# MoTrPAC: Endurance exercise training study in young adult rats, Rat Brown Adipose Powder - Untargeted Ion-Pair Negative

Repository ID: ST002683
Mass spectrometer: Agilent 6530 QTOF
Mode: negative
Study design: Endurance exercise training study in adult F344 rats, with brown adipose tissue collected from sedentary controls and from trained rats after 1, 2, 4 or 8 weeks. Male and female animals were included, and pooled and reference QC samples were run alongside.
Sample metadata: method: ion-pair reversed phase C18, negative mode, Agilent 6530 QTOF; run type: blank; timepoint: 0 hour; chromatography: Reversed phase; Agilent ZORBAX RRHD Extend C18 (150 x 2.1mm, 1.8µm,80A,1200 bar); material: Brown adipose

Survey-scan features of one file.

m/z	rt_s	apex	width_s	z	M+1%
465.842	296	1.6e3	10	-	-
621.778	296	1.6e3	6	-	-
436.956	296	1.5e3	24	-	-
371.888	297	3.6e3	44	-	-
647.897	297	2.4e3	32	-	-
423.830	297	1.9e3	57	-	-
547.922	297	1.7e3	20	-	-
570.911	297	1.7e3	7	-	-
658.849	297	1.6e3	6	-	-
771.895	297	1.5e3	10	-	-
413.984	298	3.6e3	76	-	-
549.952	298	2.4e3	74	-	-
742.864	298	1.8e3	24	-	-
452.922	298	1.7e3	30	-	-
706.880	298	1.6e3	11	-	-
600.955	298	1.5e3	38	-	-
513.949	298	1.5e3	10	-	-
809.905	298	1.5e3	6	-	-
560.893	299	2.6e3	84	-	-
396.878	299	2.2e3	46	-	-
468.886	299	1.8e3	7	-	-
383.875	299	1.7e3	21	-	-
734.921	299	1.7e3	10	-	-
578.930	299	1.7e3	32	-	-
307.930	299	1.6e3	25	-	-
331.981	300	3.2e3	92	-	-
580.920	300	2.2e3	88	-	-
571.911	300	1.9e3	14	-	-
581.856	300	1.7e3	39	-	-
463.927	300	1.6e3	9	-	-
705.881	301	2.3e3	5	-	-
667.927	301	2.3e3	44	-	-
289.993	301	2.0e3	9	-	-
520.877	301	1.8e3	14	-	-
589.861	301	1.8e3	9	-	-
750.930	301	1.7e3	11	-	-
485.895	301	1.6e3	14	-	-
569.914	301	1.5e3	14	-	-
247.871	301	1.5e3	13	-	-
572.927	302	1.7e3	17	-	-
471.938	303	2.7e3	156	-	-
744.917	303	2.5e3	10	-	-
760.822	303	1.6e3	18	-	-
620.835	303	1.6e3	15	-	-
407.855	304	2.3e3	61	-	-
430.953	304	2.0e3	11	-	-
747.858	304	1.7e3	6	-	-
787.895	304	1.6e3	14	-	-
749.863	304	1.6e3	8	-	-
583.852	305	2.3e3	20	-	-
445.919	305	2.1e3	8	-	-
556.869	305	2.0e3	47	-	-
490.840	305	1.6e3	6	-	-
631.955	306	2.5e3	96	-	-
705.888	306	2.4e3	15	-	-
629.897	306	1.9e3	10	-	-
348.950	306	1.8e3	38	-	-
778.830	306	1.6e3	9	-	-
415.934	306	1.5e3	12	-	-
708.871	306	1.5e3	8	-	-
449.917	307	3.9e3	131	-	-
625.881	307	2.9e3	48	-	-
449.975	307	2.8e3	99	-	-
707.879	307	2.2e3	26	-	-
443.817	307	2.0e3	68	-	-
660.854	307	2.0e3	29	-	-
554.871	307	1.7e3	18	-	-
627.855	307	1.7e3	15	-	-
238.970	307	1.7e3	9	-	-
287.776	307	1.6e3	6	-	-
649.891	307	1.5e3	5	-	-
207.968	308	2.9e3	75	-	-
425.924	308	2.7e3	102	-	-
443.895	308	2.4e3	119	-	-
445.816	308	2.3e3	116	-	-
575.946	308	1.7e3	8	-	-
616.924	309	2.2e3	27	-	-
565.891	309	2.0e3	12	-	-
478.888	309	1.9e3	31	-	-
527.819	309	1.9e3	45	-	-
610.899	309	1.8e3	8	-	-
513.947	309	1.7e3	8	-	-
691.911	309	1.7e3	10	-	-
680.853	309	1.5e3	9	-	-
515.944	309	1.5e3	10	-	-
638.874	310	1.8e3	10	-	-
789.879	310	1.7e3	24	-	-
749.929	310	1.5e3	36	-	-
392.856	310	1.5e3	20	-	-
289.994	311	2.1e3	8	-	-
613.921	311	2.1e3	39	-	-
405.861	311	2.0e3	85	-	-
536.921	311	2.0e3	11	-	-
626.873	311	1.7e3	10	-	-
395.955	311	1.6e3	9	-	-
363.922	312	3.1e3	91	-	-
552.884	312	2.2e3	46	-	-
606.912	312	1.8e3	65	-	-
630.880	312	1.5e3	9	-	-
361.815	312	1.5e3	50	-	-
